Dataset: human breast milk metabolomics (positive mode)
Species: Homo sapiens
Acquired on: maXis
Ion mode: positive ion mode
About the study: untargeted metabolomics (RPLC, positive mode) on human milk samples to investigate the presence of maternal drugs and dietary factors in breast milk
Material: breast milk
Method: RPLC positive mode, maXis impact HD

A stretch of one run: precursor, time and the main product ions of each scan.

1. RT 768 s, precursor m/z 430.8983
90.9740 : 23
105.0721 : 8
135.1167 : 11
138.9749 : 8
158.9587 : 59
161.1277 : 9
164.8356 : 8
177.0039 : 10
189.0011 : 13
213.1062 : 9
217.0856 : 12
223.1968 : 13
224.9254 : 8
226.9424 : 11
228.0335 : 8
243.0630 : 8
245.1439 : 12
294.2119 : 8
296.0766 : 9
302.1513 : 11
311.1739 : 10
315.1630 : 9
327.2216 : 9
329.1591 : 10
343.2198 : 13
347.1704 : 8
358.1800 : 12
362.9036 : 13
363.2578 : 9
365.0926 : 100
366.0983 : 11
369.1693 : 8
428.2913 : 8
429.2021 : 13
429.2736 : 18
429.3048 : 18

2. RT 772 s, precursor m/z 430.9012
90.9742 : 20
104.9912 : 9
134.9959 : 11
137.0582 : 12
139.1115 : 12
146.9971 : 9
150.1201 : 9
151.1057 : 11
158.0751 : 10
158.9602 : 17
161.0178 : 10
162.0030 : 10
165.0023 : 9
172.0912 : 11
177.0115 : 20
197.0802 : 11
202.1577 : 10
210.0510 : 9
215.0676 : 11
221.1089 : 11
222.1180 : 10
226.9428 : 16
232.0687 : 10
268.0401 : 9
294.9298 : 17
319.1861 : 11
341.2099 : 10
343.2472 : 11
347.2847 : 9
365.0939 : 100
365.6922 : 9
366.0968 : 16
383.2413 : 9
387.2112 : 11
429.2663 : 17
429.3106 : 19

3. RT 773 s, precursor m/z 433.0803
90.9714 : 16
104.9894 : 8
108.0896 : 13
143.9645 : 7
158.9566 : 22
160.9627 : 6
162.9891 : 6
173.0159 : 5
177.0075 : 5
198.9855 : 6
207.1718 : 8
213.0091 : 5
221.0503 : 7
229.0419 : 6
234.0478 : 6
268.0375 : 8
269.0995 : 6
271.8358 : 6
294.9339 : 7
299.1479 : 6
299.1823 : 6
307.1427 : 7
332.2917 : 6
354.1647 : 6
362.9877 : 6
365.0968 : 100
365.1497 : 6
366.0962 : 27
373.1701 : 8
387.1456 : 6
389.2920 : 6
426.1373 : 6
430.2425 : 7
430.3249 : 6
431.2326 : 7
431.2602 : 12

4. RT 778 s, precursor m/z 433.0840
90.9750 : 7
109.0636 : 6
132.9893 : 8
146.0045 : 5
155.0269 : 7
158.9630 : 17
161.0139 : 6
162.9947 : 5
173.0926 : 5
177.0060 : 6
184.8857 : 6
191.0585 : 7
193.0834 : 7
197.0703 : 7
207.0240 : 7
226.9430 : 9
257.1452 : 7
267.0393 : 11
275.1310 : 6
299.1218 : 7
305.3005 : 6
360.1696 : 6
362.2059 : 5
365.0966 : 100
365.1619 : 8
366.0995 : 8
367.0971 : 9
367.1826 : 6
385.1358 : 7
387.1749 : 8
389.2389 : 6
415.2737 : 5
430.2734 : 6
431.2650 : 12
431.3334 : 7
431.4039 : 6

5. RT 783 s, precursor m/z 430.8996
63.0041 : 11
64.0291 : 9
90.9737 : 27
112.9963 : 7
147.0018 : 9
158.9556 : 32
169.0949 : 8
173.0939 : 7
179.0523 : 6
184.9681 : 6
195.0869 : 9
199.2486 : 9
200.0266 : 8
201.1048 : 9
209.1300 : 7
226.9401 : 9
241.1835 : 7
247.0096 : 7
266.0260 : 7
267.1133 : 8
285.0557 : 6
294.9263 : 8
305.0655 : 7
306.0802 : 8
333.1903 : 9
347.0693 : 8
365.0423 : 9
365.0926 : 100
366.0891 : 11
375.3110 : 8
377.3200 : 6
387.2408 : 8
387.2838 : 7
428.2944 : 8
429.3080 : 27
429.3511 : 7

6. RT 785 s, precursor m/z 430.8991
90.9727 : 31
107.0767 : 9
111.0814 : 10
119.0812 : 9
158.9590 : 28
158.9882 : 10
163.1432 : 8
168.1344 : 8
177.0070 : 10
181.0390 : 9
215.0408 : 9
219.1617 : 9
226.9408 : 16
227.9410 : 9
238.1057 : 8
254.9701 : 9
267.0380 : 8
294.9312 : 13
297.0905 : 9
299.1693 : 9
319.1533 : 10
319.2137 : 12
327.0569 : 9
345.1455 : 9
347.0908 : 8
363.0682 : 8
365.0933 : 100
365.1820 : 7
365.3416 : 8
366.0932 : 15
366.1433 : 9
375.2755 : 8
382.1924 : 9
428.1935 : 9
429.2705 : 15
429.2904 : 8

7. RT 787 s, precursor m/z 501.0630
87.0415 : 12
89.9323 : 9
90.9767 : 15
102.1244 : 14
123.0419 : 10
131.0579 : 13
134.9958 : 10
140.9788 : 11
158.9575 : 18
174.9894 : 11
179.0118 : 15
183.9551 : 10
184.8842 : 10
195.0502 : 9
203.0370 : 14
205.0416 : 10
207.1248 : 13
226.9439 : 22
231.0467 : 9
231.0817 : 14
279.9666 : 11
291.1075 : 9
301.1297 : 14
301.1918 : 11
333.2582 : 10
339.1848 : 10
357.1882 : 10
363.9102 : 13
365.0907 : 100
366.0996 : 25
367.1863 : 10
413.2664 : 10
455.2625 : 11
457.2629 : 11
499.3427 : 21
499.3586 : 23

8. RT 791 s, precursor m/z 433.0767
90.9726 : 22
90.9928 : 11
91.9795 : 11
125.0186 : 8
134.9964 : 7
146.9962 : 9
158.9564 : 17
158.9777 : 11
177.0033 : 13
189.0091 : 8
189.9641 : 7
191.0231 : 10
198.0708 : 8
226.9509 : 7
229.0701 : 6
241.0248 : 7
249.0777 : 10
255.0487 : 6
263.0308 : 7
265.2373 : 7
265.9533 : 8
267.0339 : 7
279.1016 : 7
285.1146 : 6
298.0671 : 9
305.0757 : 8
337.3086 : 8
358.2210 : 9
365.0924 : 100
366.0970 : 12
367.1055 : 11
367.1626 : 8
389.2456 : 7
389.3398 : 7
417.3936 : 7
431.2869 : 8

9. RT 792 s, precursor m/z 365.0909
71.9403 : 7
85.9928 : 9
134.9938 : 7
135.1142 : 6
136.9548 : 6
142.1489 : 6
149.0881 : 8
158.9598 : 13
161.0317 : 5
162.9926 : 5
165.1160 : 7
173.0953 : 10
174.1167 : 7
176.9664 : 8
178.1239 : 12
181.0113 : 7
182.1071 : 6
187.0897 : 5
193.0811 : 8
197.0841 : 5
212.9953 : 7
233.0066 : 7
245.0529 : 7
259.2335 : 7
264.1631 : 5
277.1716 : 9
283.1371 : 7
295.1107 : 12
319.1765 : 6
320.1824 : 5
321.1684 : 9
347.0823 : 10
349.4335 : 7
363.1992 : 5
363.2322 : 9
365.0920 : 100

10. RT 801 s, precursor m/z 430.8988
90.9737 : 16
111.0750 : 7
116.9927 : 9
150.0904 : 7
158.9593 : 23
162.9856 : 8
173.0568 : 8
175.0289 : 8
184.8865 : 8
194.2432 : 7
201.8971 : 6
207.0905 : 7
209.0977 : 7
216.2403 : 7
226.9452 : 12
251.0618 : 6
267.2197 : 8
283.1584 : 6
294.9254 : 6
317.1958 : 6
319.1317 : 7
321.2410 : 10
327.2134 : 7
338.2483 : 8
347.0831 : 6
355.2033 : 6
360.9245 : 7
365.0916 : 100
366.0941 : 20
383.2615 : 7
389.1681 : 6
428.3783 : 6
429.1933 : 11
429.2296 : 13
429.2721 : 15
429.3091 : 8

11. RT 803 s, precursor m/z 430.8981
90.9816 : 9
91.1087 : 7
101.0664 : 7
104.9914 : 12
107.9649 : 10
123.0397 : 9
129.0493 : 11
158.9590 : 35
177.0047 : 12
185.0378 : 8
186.1806 : 9
197.0708 : 10
202.0998 : 8
208.0928 : 11
226.9467 : 12
227.0142 : 9
228.9411 : 7
230.0795 : 8
293.1973 : 17
294.9218 : 11
295.2155 : 7
299.1803 : 8
302.1411 : 8
305.1512 : 8
315.1632 : 9
323.2820 : 9
327.2219 : 10
328.0206 : 7
346.6905 : 12
347.0792 : 8
348.0872 : 10
363.0763 : 7
365.0930 : 100
366.0991 : 22
429.1436 : 9
429.2700 : 7

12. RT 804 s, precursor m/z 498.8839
90.9838 : 9
107.9640 : 12
130.9668 : 7
153.1622 : 10
158.8852 : 7
158.9556 : 20
159.9569 : 7
162.9957 : 10
172.0905 : 7
197.0708 : 8
200.0287 : 10
216.1700 : 7
225.0925 : 9
226.9436 : 14
231.0604 : 8
231.0881 : 8
239.1095 : 10
251.1089 : 10
255.0587 : 10
259.0872 : 7
285.0211 : 8
287.9483 : 7
303.1786 : 9
305.0714 : 9
335.0458 : 9
344.2298 : 8
362.9115 : 10
365.0907 : 100
366.0983 : 20
366.1303 : 10
432.2335 : 8
455.2877 : 8
457.0964 : 9
471.3021 : 8
495.8099 : 8
497.1648 : 7
